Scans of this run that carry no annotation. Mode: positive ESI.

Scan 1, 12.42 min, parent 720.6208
120.9665=3.8; 280.2672=2.9; 533.3315=3.8; 597.4977=5.7; 598.5032=4.5; 619.4794=6.2; 620.4836=5.5; 706.6390=2.7; 707.4676=2.7; 709.4726=4.7; 717.4487=5.7; 718.4570=3.8; 720.6191=100.0

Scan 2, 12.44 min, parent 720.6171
423.2654=3.9; 452.2992=4.0; 591.3787=4.2; 597.4971=8.0; 598.4947=7.9; 619.4741=13.0; 620.4806=6.6; 710.1610=4.2; 717.4506=6.0; 720.6155=100.0

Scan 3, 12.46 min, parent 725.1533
475.2900=4.4; 481.3171=4.3; 510.3299=5.1; 685.4428=6.0; 704.4721=3.8; 706.4891=4.6; 709.4845=3.6; 709.8133=6.4; 710.1472=4.8; 710.4937=3.7; 721.6212=18.2; 722.6249=5.2; 723.6241=4.7; 725.1515=100.0

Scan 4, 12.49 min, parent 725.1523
87.0425=4.0; 510.3247=3.8; 655.5338=10.3; 656.5389=8.0; 685.4417=8.5; 706.4857=3.9; 706.8195=3.9; 709.4716=5.7; 709.7993=4.1; 710.1556=6.2; 721.6248=5.5; 722.5037=4.1; 725.1509=100.0

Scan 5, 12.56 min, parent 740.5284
81.0701=4.8; 123.1190=5.7; 124.9391=4.5; 331.1898=5.7; 337.2751=5.3; 459.1904=13.1; 461.2013=8.7; 596.4733=6.1; 599.5082=100.0; 600.5094=38.6; 601.5179=13.1; 694.4464=4.5; 737.4105=5.0; 737.4755=6.2

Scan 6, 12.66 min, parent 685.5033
90.9764=3.0; 617.5163=100.0; 618.4388=3.9; 618.5210=38.9; 619.5201=7.4; 683.3737=2.9; 683.4345=2.6

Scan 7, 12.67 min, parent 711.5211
90.9774=3.9; 573.4904=3.9; 597.4913=2.4; 643.3693=2.7; 643.5327=100.0; 644.5331=43.8; 645.5345=6.6; 646.5472=2.4

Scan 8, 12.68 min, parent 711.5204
90.9779=4.7; 327.2321=4.1; 573.4955=2.3; 643.5314=100.0; 644.5350=52.4; 645.5338=10.8

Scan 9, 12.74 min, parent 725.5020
438.7957=5.5; 686.4330=6.2; 722.6278=4.9; 725.5013=100.0

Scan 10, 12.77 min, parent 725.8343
389.2526=3.9; 496.3350=3.8; 685.4293=3.9; 725.8353=100.0

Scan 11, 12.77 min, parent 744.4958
600.5105=18.4; 601.5113=11.7; 729.1619=8.4; 741.4490=7.0; 744.5015=100.0

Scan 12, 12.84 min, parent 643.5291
339.2861=6.6; 340.2882=5.1; 640.4083=5.9; 643.5306=100.0

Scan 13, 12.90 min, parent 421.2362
146.9849=40.2; 419.2778=99.0; 421.2324=100.0

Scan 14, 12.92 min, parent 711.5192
90.9779=3.4; 245.2254=2.7; 262.2514=6.4; 280.2705=8.3; 281.2687=3.3; 298.2749=6.1; 359.2580=2.7; 573.4934=6.5; 643.4263=3.4; 643.5311=100.0; 644.5305=40.1; 645.5376=8.7; 646.5379=2.4; 676.6338=6.1; 677.6281=2.9; 694.6385=12.3; 695.6429=4.6

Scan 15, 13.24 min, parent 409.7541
86.0953=8.8; 95.0826=5.0; 125.0009=10.4; 136.9330=3.9; 154.9421=3.6; 163.0150=18.5; 166.0661=5.4; 172.9550=5.4; 180.9543=3.7; 184.0755=11.2; 198.9690=6.5; 216.9776=3.3; 228.9775=4.1; 317.1799=78.5; 318.1832=13.1; 319.1946=32.9; 320.2039=4.7; 335.1475=3.6; 335.1882=85.5; 336.1916=11.7; 337.2072=100.0; 338.2090=17.2; 339.2105=3.5; 355.2202=14.2

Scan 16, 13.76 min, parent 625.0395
475.9944=2.1; 477.9891=3.8; 540.0060=10.0; 558.0164=3.3; 622.0289=100.0; 623.0317=17.3

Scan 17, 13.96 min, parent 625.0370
475.9932=2.1; 477.9893=3.7; 540.0067=10.2; 558.0164=3.5; 622.0288=100.0; 623.0317=17.8

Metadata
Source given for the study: food metagenome
MS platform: maXis
Study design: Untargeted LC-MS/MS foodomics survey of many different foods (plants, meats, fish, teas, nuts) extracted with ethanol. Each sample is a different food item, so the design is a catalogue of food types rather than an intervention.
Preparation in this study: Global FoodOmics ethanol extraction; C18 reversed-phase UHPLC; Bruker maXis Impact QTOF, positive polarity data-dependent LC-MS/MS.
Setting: food
Material: golden flaxseed
Method: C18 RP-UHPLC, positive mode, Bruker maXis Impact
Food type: Flax_seeds
Extract: ethanol
Project: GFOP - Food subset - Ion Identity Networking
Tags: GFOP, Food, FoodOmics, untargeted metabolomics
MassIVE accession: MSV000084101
